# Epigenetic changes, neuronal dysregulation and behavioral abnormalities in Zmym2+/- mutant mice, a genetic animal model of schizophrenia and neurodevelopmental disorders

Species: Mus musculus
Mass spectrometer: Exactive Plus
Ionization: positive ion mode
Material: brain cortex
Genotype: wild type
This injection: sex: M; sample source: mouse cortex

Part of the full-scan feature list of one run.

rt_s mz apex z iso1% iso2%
249 259.191 2.1e5 1 16 -
249 244.228 1.7e5 1 15 -
249 369.262 1.4e5 - - -
249 269.248 6.2e5 1 21 -
250 318.301 2.4e5 1 23 -
250 251.201 1.8e5 1 19 -
250 352.322 9.5e4 1 26 -
250 249.185 4.2e5 1 18 -
250 351.251 1.4e5 1 20 -
250 222.183 1.3e5 - - -
250 226.217 2.3e5 1 18 -
250 296.259 7.6e4 - - -
251 293.174 1.5e5 1 19 -
251 398.288 1.1e5 - - -
251 316.286 9.2e4 - - -
251 508.386 4.5e5 1 30 -
251 525.412 1.9e5 - - -
251 481.386 1.7e5 1 30 -
251 552.411 1.5e5 1 29 -
251 315.157 7.6e4 - - -
251 442.315 7.6e4 - - -
251 569.439 1.3e5 1 38 -
251 235.206 1.1e5 1 18 -
251 293.209 5.0e5 1 19 -
251 271.227 2.9e5 1 18 -
251 360.348 2.3e5 1 23 -
251 225.222 1.5e5 - - -
251 414.322 8.1e4 - - -
252 253.217 2.8e5 1 15 -
252 316.341 1.5e5 - - -
252 316.337 1.3e5 - - -
252 236.084 7.4e4 - - -
252 267.172 5.6e5 1 13 -
252 316.195 2.7e5 1 21 11
252 343.132 2.3e5 1 17 -
252 321.150 2.1e5 1 17 -
252 284.295 1.4e5 - - -
252 329.317 1.2e5 1 26 -
252 280.264 1.7e5 - - -
252 355.110 9.6e4 1 27 -
252 428.110 9.0e4 - - -
253 273.185 3.5e5 1 19 -
253 361.223 2.1e5 1 21 -
253 372.348 1.2e5 - - -
253 383.205 1.9e5 1 20 -
254 317.158 9.4e4 - - -
254 360.275 8.8e4 - - -
254 448.328 7.9e4 - - -
254 298.275 8.8e4 1 26 -
255 372.311 7.5e5 1 23 -
255 286.210 3.9e5 - - -
255 404.302 1.2e5 - - -
255 366.286 1.2e5 - - -
255 371.241 2.9e5 - - -
255 329.170 1.9e5 1 24 -
255 318.301 1.3e5 1 22 -
255 302.233 1.1e5 - - -
255 436.131 8.6e4 - - -
256 267.196 6.0e5 1 19 -
256 307.189 5.4e5 1 17 -
256 414.148 9.5e4 - - -
256 358.332 1.0e5 1 27 -
256 340.216 8.6e4 - - -
257 273.206 7.5e5 1 16 -
257 295.188 1.7e5 1 22 16
257 257.211 6.2e5 1 18 -
257 510.287 3.4e5 1 25 -
257 275.222 3.1e5 1 17 -
257 457.305 1.6e5 1 27 -
257 313.178 1.4e5 - - -
257 275.237 3.7e5 1 21 -
258 252.160 1.6e5 1 19 -
258 316.285 1.5e5 1 22 -
258 237.149 1.4e5 1 23 -
258 315.194 1.3e5 - - -
258 311.258 1.8e5 1 24 -
258 377.267 1.7e5 1 20 -
258 255.280 5.9e5 1 18 -
258 315.157 2.3e5 1 22 -
258 535.355 1.1e5 - - -
259 293.175 3.6e5 1 20 -
259 247.227 3.1e5 1 16 -
259 403.210 1.9e5 1 24 -
259 314.306 1.5e5 1 21 -
259 292.285 8.1e4 - - -
259 367.246 1.9e5 1 19 -
259 237.221 1.6e5 - - -
259 279.280 1.3e5 1 18 -
259 416.338 7.5e4 - - -
259 355.216 7.5e4 - - -
260 291.253 3.3e5 1 18 -
260 275.259 1.0e5 - - -
260 308.280 1.9e5 - - -
260 329.211 8.5e4 - - -
260 387.321 7.7e4 - - -
260 352.306 1.3e5 - - -
260 321.241 9.2e4 - - -
261 354.337 2.6e5 - - -
261 372.348 1.7e5 1 26 -
261 396.332 1.4e5 1 24 -
